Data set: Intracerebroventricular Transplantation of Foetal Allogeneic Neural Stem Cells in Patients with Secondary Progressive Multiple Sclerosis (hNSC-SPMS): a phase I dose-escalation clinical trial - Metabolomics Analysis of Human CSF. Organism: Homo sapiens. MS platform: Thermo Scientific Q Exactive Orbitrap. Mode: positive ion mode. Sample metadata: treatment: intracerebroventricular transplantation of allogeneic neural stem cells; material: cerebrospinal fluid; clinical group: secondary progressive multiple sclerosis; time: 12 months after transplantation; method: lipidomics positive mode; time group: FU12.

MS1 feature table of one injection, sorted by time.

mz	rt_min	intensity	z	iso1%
433.0624	1.21	1.3e5	-	-
487.0781	1.21	1.2e5	-	-
290.0580	1.21	1.2e5	-	-
254.0138	1.21	1.2e5	-	-
455.2533	1.21	1.2e5	-	-
134.6397	1.21	1.1e5	-	-
253.1456	1.21	1.0e5	-	-
291.0378	1.21	9.6e4	-	-
185.0856	1.21	9.2e4	-	-
345.1014	1.21	9.2e4	-	-
291.0557	1.21	8.9e4	-	-
345.0671	1.21	8.8e4	-	-
208.0395	1.21	8.7e4	-	-
438.6140	1.21	7.6e4	-	-
247.0118	1.21	7.3e4	-	-
374.0795	1.21	7.1e4	-	-
617.1792	1.21	7.1e4	-	-
396.0694	1.21	6.6e4	-	-
273.0448	1.21	6.2e4	-	-
153.1021	1.21	6.2e4	-	-
333.1024	1.21	6.0e4	-	-
176.9847	1.21	6.0e4	-	-
558.1713	1.21	5.7e4	-	-
358.0487	1.21	5.3e4	-	-
146.1175	1.21	5.1e4	-	-
612.1642	1.21	4.7e4	-	-
467.2618	1.21	4.5e4	-	-
255.2316	1.21	4.4e4	-	-
201.0627	1.21	4.1e4	-	-
186.1488	1.21	4.0e4	-	-
206.1750	1.21	3.9e4	-	-
185.1284	1.21	3.9e4	-	-
435.0546	1.23	2.7e5	1	27
140.0017	1.23	1.8e5	-	-
533.1386	1.23	1.1e5	-	-
308.1163	1.23	1.1e5	-	-
361.0073	1.23	1.1e5	-	-
473.0811	1.23	1.0e5	-	-
397.2007	1.23	6.6e4	-	-
237.0791	1.23	6.3e4	-	-
269.2110	1.23	5.5e4	-	-
358.3029	1.23	5.5e4	-	-
286.0088	1.23	5.1e4	-	-
187.1440	1.23	5.1e4	-	-
254.1274	1.23	4.7e4	-	-
383.0469	1.23	4.6e4	-	-
367.2452	1.23	4.2e4	-	-
762.1780	1.23	3.9e4	-	-
201.0970	1.23	3.6e4	-	-
411.2501	1.25	1.3e5	-	-
431.3474	1.25	1.0e5	-	-
307.0625	1.25	3.3e4	-	-
373.2944	1.27	2.3e5	1	24
616.1760	1.27	1.9e5	-	-
390.3208	1.27	1.4e5	-	-
597.2002	1.27	5.6e4	-	-
413.2659	1.27	4.3e4	-	-
145.1335	1.27	4.0e4	-	-
169.1334	1.27	3.9e4	-	-
326.0933	1.29	9.6e4	-	-
596.2019	1.29	6.9e4	-	-
211.1439	1.29	5.5e4	-	-
250.1774	1.29	5.1e4	-	-
411.0096	1.29	4.3e4	-	-
281.9516	1.29	3.9e4	-	-
209.1279	1.29	3.6e4	-	-
362.9568	1.29	2.9e4	-	-
389.0152	1.31	6.1e4	-	-
249.1846	1.31	5.2e4	-	-
204.0900	1.31	3.8e4	-	-
144.1018	1.31	2.8e4	-	-
230.2476	1.34	1.0e5	-	-
367.0700	1.34	6.6e4	-	-
404.9926	1.34	4.9e4	-	-
205.0858	1.34	4.4e4	-	-
158.0488	1.34	3.5e4	-	-
199.0752	1.34	3.2e4	-	-
297.2421	1.34	3.1e4	-	-
486.0943	1.36	1.2e5	-	-
335.1251	1.36	4.7e4	-	-
303.0771	1.36	4.2e4	-	-
521.1362	1.36	4.2e4	-	-
330.0086	1.36	3.5e4	-	-
431.0034	1.36	3.0e4	-	-
177.0433	1.38	7.0e4	-	-
301.1404	1.38	5.3e4	-	-
349.0003	1.38	4.8e4	-	-
313.1432	1.38	4.5e4	-	-
202.0559	1.38	3.1e4	-	-
228.2320	1.38	2.8e4	-	-
277.1756	1.40	2.8e4	-	-
168.1019	1.42	7.7e4	-	-
209.0809	1.42	4.3e4	-	-
305.1092	1.42	3.5e4	-	-
399.3463	1.42	3.1e4	-	-
141.9832	1.42	2.6e4	-	-
167.1542	1.42	2.5e4	-	-
447.0988	1.44	1.9e5	-	-
479.3192	1.44	6.6e4	-	-
264.1715	1.44	5.0e4	-	-
290.2686	1.44	4.5e4	-	-
274.2738	1.44	4.2e4	-	-
262.1494	1.44	4.0e4	-	-
322.9894	1.44	3.9e4	-	-
420.3313	1.44	3.8e4	-	-
273.1671	1.44	3.1e4	-	-
184.1331	1.44	2.8e4	-	-
186.0793	1.46	2.6e5	-	-
209.1168	1.46	2.3e5	-	-
521.1177	1.46	2.3e5	1	40
556.1539	1.46	2.3e5	-	-
561.1098	1.46	1.6e5	-	-
487.0927	1.46	1.6e5	1	34
597.1805	1.46	1.5e5	1	36
562.1105	1.46	1.0e5	-	-
577.0839	1.46	8.6e4	-	-
465.1095	1.46	7.6e4	-	-
403.2322	1.46	4.4e4	-	-
218.0321	1.46	3.7e4	-	-
485.2724	1.46	3.7e4	-	-
346.1256	1.46	3.3e4	-	-
204.1594	1.46	3.3e4	-	-
482.4044	1.46	3.2e4	-	-
285.2421	1.48	2.9e5	-	-
385.2430	1.48	1.8e5	-	-
161.0657	1.48	1.6e5	-	-
669.2204	1.48	1.3e5	1	48
251.1636	1.48	8.3e4	-	-
254.1276	1.48	4.8e4	-	-
279.1478	1.48	4.4e4	-	-
284.2948	1.48	3.7e4	-	-
286.0782	1.48	3.2e4	-	-
135.0804	1.48	2.8e4	-	-
618.1002	1.50	1.9e5	-	-
526.3159	1.50	8.6e4	-	-
632.1907	1.53	7.0e4	-	-
153.0030	1.55	2.0e5	-	-
491.1431	1.55	1.7e5	-	-
265.0184	1.55	1.6e5	-	-
268.0886	1.55	1.3e5	-	-
538.1980	1.55	1.0e5	-	-
158.9723	1.55	9.9e4	-	-
633.1511	1.55	7.8e4	-	-
308.1161	1.55	7.7e4	-	-
155.1541	1.55	7.1e4	-	-
221.0861	1.55	6.6e4	-	-
192.9793	1.57	2.9e5	-	-
253.0163	1.57	2.5e5	-	-
193.0501	1.57	2.4e5	-	-
177.1255	1.57	2.4e5	-	-
235.1177	1.57	2.2e5	-	-
254.0139	1.57	2.2e5	-	-
270.0677	1.57	2.1e5	-	-
359.0629	1.57	2.0e5	-	-
125.1003	1.57	2.0e5	-	-
134.6396	1.57	1.9e5	-	-
208.0398	1.57	1.6e5	-	-
290.0581	1.57	1.6e5	-	-
253.9963	1.57	1.6e5	-	-
271.0653	1.57	1.5e5	-	-
295.1752	1.57	1.4e5	-	-
327.0562	1.57	1.4e5	-	-
438.6142	1.57	1.3e5	-	-
523.0676	1.57	1.3e5	-	-
291.0378	1.57	1.3e5	-	-
286.0088	1.57	1.2e5	-	-
345.0671	1.57	1.2e5	-	-
291.0557	1.57	1.2e5	-	-
273.0270	1.57	1.2e5	-	-
330.1277	1.57	1.2e5	-	-
272.0477	1.57	1.1e5	-	-
339.0925	1.57	1.1e5	-	-
178.4754	1.57	1.1e5	-	-
273.0446	1.57	9.8e4	-	-
269.9774	1.57	9.3e4	-	-
520.0483	1.57	9.0e4	-	-
206.0441	1.57	9.0e4	-	-
333.0848	1.57	7.6e4	-	-
177.1017	1.57	7.6e4	-	-
218.1750	1.57	5.5e4	-	-
670.2418	1.57	5.3e4	-	-
170.0340	1.58	3.0e5	-	-
252.1481	1.58	3.0e5	-	-
308.0253	1.58	2.6e5	-	-
289.0757	1.58	2.5e5	-	-
472.1024	1.58	2.0e5	-	-
473.0997	1.58	1.7e5	-	-
255.1075	1.58	1.7e5	-	-
194.0704	1.58	1.2e5	-	-
267.9980	1.58	1.2e5	-	-
482.1360	1.58	1.2e5	-	-
143.0550	1.58	1.1e5	-	-
344.0876	1.58	1.0e5	-	-
512.1824	1.58	1.0e5	-	-
327.1468	1.58	9.0e4	-	-
268.0659	1.58	7.9e4	-	-
200.9964	1.58	7.8e4	-	-
325.0226	1.58	6.1e4	-	-
475.0945	1.58	5.5e4	-	-
357.0498	1.61	2.3e5	1	27
